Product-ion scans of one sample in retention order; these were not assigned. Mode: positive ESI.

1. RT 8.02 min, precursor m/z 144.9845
high (50-100%): 121.9682 | mid (15-50%): 62.9308; 99.0460; 144.9843 | low (0-15%): 71.0509; 103.9575; 122.0214; 127.0412

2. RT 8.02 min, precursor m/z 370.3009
high (50-100%): 85.0303; 370.3004 | low (0-15%): 57.0353; 60.0825; 69.0717; 81.0716; 95.0875; 109.1032; 135.1191; 144.1041

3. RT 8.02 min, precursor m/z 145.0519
high (50-100%): 121.9682 | mid (15-50%): 62.9308; 99.0460 | low (0-15%): 71.0508; 81.0353; 93.0385; 103.9576; 127.0409; 145.0519

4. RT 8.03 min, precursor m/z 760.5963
high (50-100%): 184.0761; 760.5944 | mid (15-50%): 86.0983; 125.0019 | low (0-15%): 60.0825; 71.0747; 98.9861; 104.1090

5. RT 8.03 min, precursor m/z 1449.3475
high (50-100%): 70.0669; 84.0826; 120.0828; 129.1043 | mid (15-50%): 56.0512; 72.0826; 84.0463; 86.0983; 130.0520; 136.0777 | low (0-15%): 55.0558; 74.0619; 91.0561; 101.0729; 102.0569; 103.0562; 119.0512; 141.0676; 141.1044; 147.0786; 169.0997; 173.1306; 183.1517; 199.1109; 223.1107; 248.1277; 283.1476; 1449.3660

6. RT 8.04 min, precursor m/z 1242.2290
high (50-100%): 70.0669; 84.0827; 120.0828; 129.1043 | mid (15-50%): 56.0512; 72.0826; 84.0463; 86.0983; 91.0561; 130.0520; 136.0778; 147.0787 | low (0-15%): 55.0559; 74.0619; 85.0860; 101.0729; 102.0569; 103.0562; 119.0513; 141.1044; 169.0998; 173.1310; 183.1525; 223.1111; 227.1059; 248.1278; 416.2206; 1239.2585

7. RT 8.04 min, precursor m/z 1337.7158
high (50-100%): 70.0669; 84.0827; 120.0828; 129.1043 | mid (15-50%): 56.0512; 72.0826; 84.0463; 86.0983; 91.0562; 130.0519; 136.0778 | low (0-15%): 55.0559; 60.0462; 74.0618; 85.0858; 101.0729; 102.0570; 103.0558; 119.0511; 141.1044; 147.0785; 169.0998; 173.1314; 183.1517; 201.1263; 223.1114; 227.1056; 248.1276

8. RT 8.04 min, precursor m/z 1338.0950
high (50-100%): 70.0669; 84.0827; 120.0828; 129.1043 | mid (15-50%): 56.0512; 72.0826; 84.0462; 86.0983; 91.0561; 130.0520; 136.0778 | low (0-15%): 55.0559; 74.0619; 85.0860; 101.0730; 102.0568; 103.0560; 119.0516; 121.0861; 129.0680; 141.1045; 147.0787; 169.0994; 183.1521; 201.1256; 223.1107; 248.1275; 416.2196

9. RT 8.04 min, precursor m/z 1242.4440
high (50-100%): 70.0669; 84.0463; 84.0826; 120.0828; 129.1043 | mid (15-50%): 56.0512; 72.0826; 86.0983; 91.0561; 101.0728; 130.0519; 136.0778; 147.0786 | low (0-15%): 55.0559; 74.0618; 85.0860; 102.0569; 103.0562; 119.0512; 121.0861; 141.1043; 169.0999; 173.1312; 201.1264; 223.1107; 227.1053; 248.1282; 416.2193

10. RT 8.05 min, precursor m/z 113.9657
high (50-100%): 72.9389 | mid (15-50%): 68.0512; 86.0732; 90.9496; 113.9659 | low (0-15%): 58.0303; 58.0666; 69.0716; 70.0670; 72.0461; 91.0028; 92.0389; 96.0459; 96.0822; 98.9250; 100.0079; 104.0837; 108.9602

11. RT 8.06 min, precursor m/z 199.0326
high (50-100%): 125.0045 | mid (15-50%): 74.0982; 97.0095; 106.9939; 158.0052; 176.0160 | low (0-15%): 55.9361; 72.0462; 72.9388; 78.9989; 83.0873; 88.9702; 100.0776; 125.9631; 128.9528; 130.0100; 135.9473; 146.9635; 148.0207; 153.9581; 158.9635; 169.9798; 176.9743; 199.0329

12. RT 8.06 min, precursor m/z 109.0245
high (50-100%): 86.0083 | mid (15-50%): 87.0059; 95.0136 | low (0-15%): 67.0561; 74.9994; 77.0029; 78.0005; 96.0113; 98.0154; 109.0244

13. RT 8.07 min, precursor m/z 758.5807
high (50-100%): 184.0761; 758.5799 | mid (15-50%): 86.0983; 125.0019 | low (0-15%): 60.0825; 71.0747; 98.9860; 104.1089

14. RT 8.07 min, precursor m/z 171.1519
high (50-100%): 72.0462; 89.0729; 97.0096; 148.0207; 148.9793; 171.1518 | mid (15-50%): 120.0257; 130.0100; 130.9685 | low (0-15%): 55.0559; 71.9310; 72.9389; 78.9988; 83.0874; 84.0464; 88.9546; 89.9417; 90.9497; 102.0150; 107.9526; 113.9656; 125.9631; 128.9532; 129.9546; 130.0520; 143.0415; 146.9637; 147.9477

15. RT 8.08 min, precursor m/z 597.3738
high (50-100%): 180.1046 | mid (15-50%): 597.3730 | low (0-15%): 83.0874; 120.0827; 126.0934; 138.0934; 305.1903

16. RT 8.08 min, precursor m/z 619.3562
high (50-100%): 72.0826; 315.1722; 619.3547 | mid (15-50%): 73.0859; 202.0853; 372.8269 | low (0-15%): 58.0668; 131.0512; 148.0754; 159.0464; 160.0496; 201.0939; 217.9254; 327.1721; 373.8304; 546.9312; 547.9373

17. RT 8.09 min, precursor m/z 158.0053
high (50-100%): 125.0045 | mid (15-50%): 97.0095; 106.9938 | low (0-15%): 55.9360; 78.9988; 112.0777; 112.1140; 120.0256; 130.0098; 148.0206

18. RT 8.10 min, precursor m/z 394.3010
high (50-100%): 85.0303; 394.3009 | low (0-15%): 55.0560; 57.0352; 60.0825; 67.0560; 69.0716; 79.0560; 81.0717; 91.0558; 93.0718; 95.0875; 105.0720; 107.0877; 109.1032; 121.1031; 135.1189; 144.1039; 191.1823

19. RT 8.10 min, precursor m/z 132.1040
high (50-100%): 86.0983 | low (0-15%): 69.0715; 86.0077; 88.0060; 89.0037; 97.0115; 98.0092; 132.1038

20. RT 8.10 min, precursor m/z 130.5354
high (50-100%): 84.0826; 97.0096 | mid (15-50%): 84.0463; 85.0087; 108.0249; 120.0256 | low (0-15%): 56.0511; 60.9881; 67.0559; 67.9365; 71.9310; 78.9989; 85.0495; 85.0667; 85.0858; 86.0618; 88.0064; 89.9418; 93.0385; 94.0140; 102.0145; 102.0566; 103.0562; 107.9522; 112.0771; 125.9630; 126.9740; 128.9533

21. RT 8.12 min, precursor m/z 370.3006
high (50-100%): 85.0303; 370.3004 | low (0-15%): 60.0825; 69.0717; 144.1041

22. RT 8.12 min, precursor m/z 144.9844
high (50-100%): 121.9682 | mid (15-50%): 62.9308; 99.0460 | low (0-15%): 71.0509; 103.9577; 127.0410; 144.9844

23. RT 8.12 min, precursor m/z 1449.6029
high (50-100%): 70.0669; 84.0826; 120.0828; 129.1043 | mid (15-50%): 56.0512; 72.0825; 84.0462; 86.0983; 130.0520; 136.0777 | low (0-15%): 55.0559; 74.0617; 85.0860; 91.0562; 101.0729; 102.0570; 103.0558; 130.1076; 141.1043; 147.0784; 169.0994; 173.1312; 183.1516; 186.1268; 201.1262; 216.1010; 223.1109; 227.1066

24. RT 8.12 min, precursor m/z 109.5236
high (50-100%): 87.0059 | mid (15-50%): 96.0112 | low (0-15%): 72.9389; 78.0005; 86.0082

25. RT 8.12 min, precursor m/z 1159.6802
high (50-100%): 70.0669; 84.0463; 84.0826; 120.0828; 129.1043 | mid (15-50%): 56.0511; 72.0826; 86.0983; 91.0562; 130.0520; 136.0778; 147.0786 | low (0-15%): 55.0559; 60.0461; 74.0619; 101.0729; 102.0569; 103.0561; 119.0510; 121.0862; 141.1044; 169.0997; 183.1521; 201.1264; 223.1109; 227.1060; 248.1280; 416.2200

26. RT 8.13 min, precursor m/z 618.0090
high (50-100%): 72.0826; 618.0085 | mid (15-50%): 372.8271 | low (0-15%): 58.0668; 131.0512; 159.0465; 201.0943; 217.9258; 546.9339

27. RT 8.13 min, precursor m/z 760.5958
high (50-100%): 184.0761; 760.5945 | mid (15-50%): 86.0983; 125.0019 | low (0-15%): 60.0825; 71.0747; 98.9861; 104.1089

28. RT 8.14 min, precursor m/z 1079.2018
high (50-100%): 70.0669; 84.0462; 84.0826; 120.0828; 129.1043; 136.0777 | mid (15-50%): 56.0512; 72.0825; 86.0983; 91.0561 | low (0-15%): 55.0559; 60.0461; 74.0619; 101.0729; 102.0569; 103.0561; 119.0510; 121.0861; 129.0677; 130.0519; 141.1042; 147.0785; 169.0995; 173.1308; 199.1107; 223.1106; 288.1596; 416.2206

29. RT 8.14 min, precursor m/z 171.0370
high (50-100%): 72.0461; 89.0728; 97.0095; 148.0206 | mid (15-50%): 83.0873; 120.0256; 130.0099; 148.9793 | low (0-15%): 55.0559; 55.9360; 60.9881; 69.0715; 72.9388; 78.9989; 84.0462; 88.9542; 89.9416; 90.9495; 102.0150; 107.9524; 125.9626; 128.9526; 130.0519; 130.9685; 143.0419; 146.9634; 147.9642; 171.0372

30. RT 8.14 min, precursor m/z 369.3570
high (50-100%): 369.3562 | mid (15-50%): 81.0717; 85.0302; 95.0875; 147.1189; 161.1349 | low (0-15%): 55.0559; 57.0716; 67.0560; 69.0717; 79.0559; 83.0508; 83.0875; 91.0559; 93.0719; 97.1033; 100.0775; 105.0718; 107.0874; 109.1030; 119.0876; 121.1032; 123.1191; 133.1028; 135.1189; 149.1348; 175.1507; 310.2792

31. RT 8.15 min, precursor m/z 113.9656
high (50-100%): 72.9389 | mid (15-50%): 68.0512; 86.0731; 90.9496; 113.9657 | low (0-15%): 55.0556; 58.0666; 69.0715; 70.0667; 72.0460; 72.0828; 86.0620; 90.0026; 91.0028; 99.0083; 100.0078; 104.0836; 108.9603

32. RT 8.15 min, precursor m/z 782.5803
high (50-100%): 184.0760; 782.5793 | mid (15-50%): 86.0983; 125.0018 | low (0-15%): 60.0825; 71.0747; 98.9860; 146.9838

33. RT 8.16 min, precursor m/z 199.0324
high (50-100%): 125.0045 | mid (15-50%): 74.0982; 97.0095; 106.9939; 158.0052; 176.0160 | low (0-15%): 55.9360; 78.9988; 83.0873; 88.9702; 100.0777; 120.0254; 125.9631; 128.9528; 130.0099; 135.9474; 146.9635; 148.0207; 153.9580; 158.9636; 169.9795; 176.9742; 199.0316

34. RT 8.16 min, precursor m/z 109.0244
high (50-100%): 86.0083; 87.0059 | low (0-15%): 67.0558; 70.9435; 74.9994; 77.0028; 78.0005; 95.0136; 96.0112; 98.0153; 109.0246

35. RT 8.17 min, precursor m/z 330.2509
high (50-100%): 313.2238 | mid (15-50%): 55.0559; 67.0560; 69.0716; 81.0717; 95.0874; 109.1032; 193.1979; 330.2500 | low (0-15%): 57.0716; 61.0123; 79.0560; 83.0873; 91.0560; 93.0718; 97.1031; 105.0718; 111.1190; 119.0875; 121.1031; 123.1189; 133.1033; 135.1187; 137.1344; 147.1189; 217.1983; 235.2091; 284.8877

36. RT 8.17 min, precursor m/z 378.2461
high (50-100%): 262.2567 | mid (15-50%): 82.0670; 378.2458 | low (0-15%): 55.0559; 67.0559; 69.0717; 70.0668; 79.0560; 81.0591; 81.0717; 91.0560; 93.0718; 94.0671; 95.0874; 96.0827; 107.0875; 109.1031; 121.1032; 245.2296; 260.2412; 280.2680; 360.2346

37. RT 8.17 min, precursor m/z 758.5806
high (50-100%): 184.0761; 758.5798 | mid (15-50%): 86.0983; 125.0018 | low (0-15%): 60.0825; 71.0747; 98.9860; 104.1090

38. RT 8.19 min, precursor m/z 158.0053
high (50-100%): 125.0045 | mid (15-50%): 97.0095; 106.9939; 148.0206 | low (0-15%): 55.9361; 78.9988; 86.0982; 112.0775; 112.1141; 120.0256; 130.0100; 146.9638; 158.0056

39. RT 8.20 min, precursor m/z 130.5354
high (50-100%): 84.0826; 97.0095 | mid (15-50%): 84.0462; 85.0088; 108.0248; 120.0256 | low (0-15%): 56.0510; 58.0668; 60.9882; 67.9367; 70.0670; 71.9310; 72.0826; 76.0033; 78.9987; 85.0494; 85.0662; 85.0859; 86.0618; 94.0140; 102.0148; 107.9527; 112.0773; 125.9629; 126.9739

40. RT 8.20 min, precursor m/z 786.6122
high (50-100%): 184.0761; 786.6097 | mid (15-50%): 86.0983; 125.0018 | low (0-15%): 60.0825; 71.0747; 98.9861; 104.1091

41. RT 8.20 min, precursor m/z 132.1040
high (50-100%): 86.0983 | low (0-15%): 69.0716; 86.0619; 88.0061; 89.0040; 97.0115; 98.0094; 115.9656; 132.1037

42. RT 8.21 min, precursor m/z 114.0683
high (50-100%): 114.0682 | mid (15-50%): 72.9389; 90.9496 | low (0-15%): 55.0559; 68.0513; 69.0351; 69.0716; 70.0667; 72.0461; 72.0829; 86.0620; 86.0732; 86.0985; 91.0028; 96.0464; 96.0828; 98.9594; 100.0080; 104.0839; 108.9602

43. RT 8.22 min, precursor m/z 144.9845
high (50-100%): 121.9682 | mid (15-50%): 62.9308; 99.0460 | low (0-15%): 71.0509; 103.9576; 127.0412; 144.9843

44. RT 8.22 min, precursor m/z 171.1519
high (50-100%): 72.0462; 89.0728; 97.0095; 148.0206; 148.9792; 171.1517 | mid (15-50%): 83.0874; 120.0257; 130.0099; 130.9684 | low (0-15%): 55.0559; 71.9310; 72.9390; 78.9989; 84.0462; 89.9418; 90.9496; 102.0148; 107.9523; 113.9655; 125.0044; 125.9630; 128.9529; 129.9538; 130.0519; 143.0419; 146.9634; 147.9721

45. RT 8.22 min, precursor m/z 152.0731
high (50-100%): 88.0061; 97.0115; 110.0620; 111.0222; 152.0729 | mid (15-50%): 115.9661 | low (0-15%): 69.9951; 70.9435; 79.0006; 87.0059; 89.0037; 98.0088; 99.0153; 100.0162; 106.0169; 109.0215; 111.9703; 113.9658; 116.9744; 120.0273; 129.9809; 133.9767; 134.0621; 138.9821

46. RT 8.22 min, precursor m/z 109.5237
high (50-100%): 87.0060 | low (0-15%): 72.9388; 78.0005; 86.0083; 96.0113

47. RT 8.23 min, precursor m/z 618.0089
high (50-100%): 72.0826; 618.0087 | mid (15-50%): 372.8272 | low (0-15%): 58.0668; 131.0514; 159.0466; 201.0940; 217.9254; 546.9329

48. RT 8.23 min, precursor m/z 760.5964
high (50-100%): 184.0762; 760.5947 | mid (15-50%): 86.0983; 125.0019 | low (0-15%): 60.0825; 71.0748; 98.9862; 104.1091

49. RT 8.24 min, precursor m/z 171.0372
high (50-100%): 72.0462; 89.0728; 97.0095; 148.0206 | mid (15-50%): 83.0874; 120.0256; 130.0100; 148.9792 | low (0-15%): 55.0559; 60.9881; 71.9309; 72.9389; 78.9988; 84.0462; 89.9417; 102.0148; 107.9522; 113.9655; 125.9630; 128.9529; 129.9538; 130.0518; 130.9686; 143.0419; 146.9635; 147.9633; 147.9720; 171.0364

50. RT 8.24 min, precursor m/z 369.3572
high (50-100%): 369.3568 | mid (15-50%): 81.0718; 95.0874; 109.1032; 147.1190; 161.1349 | low (0-15%): 55.0559; 57.0716; 67.0560; 69.0717; 71.0872; 79.0561; 83.0874; 85.0301; 91.0559; 93.0718; 97.1031; 105.0720; 107.0877; 119.0875; 121.1030; 123.1193; 133.1030; 135.1189; 149.1349; 175.1508; 187.1505; 215.1824

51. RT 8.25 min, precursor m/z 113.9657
high (50-100%): 72.9389 | mid (15-50%): 68.0512; 86.0731; 90.9496; 91.0028; 113.9658 | low (0-15%): 58.0667; 72.0458; 72.0823; 86.0619; 100.0080; 104.0839; 108.9605

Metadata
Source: Homo sapiens
Study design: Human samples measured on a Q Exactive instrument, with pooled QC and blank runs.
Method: Q Exactive
Study: data grenoble-08-06-2020-blabla
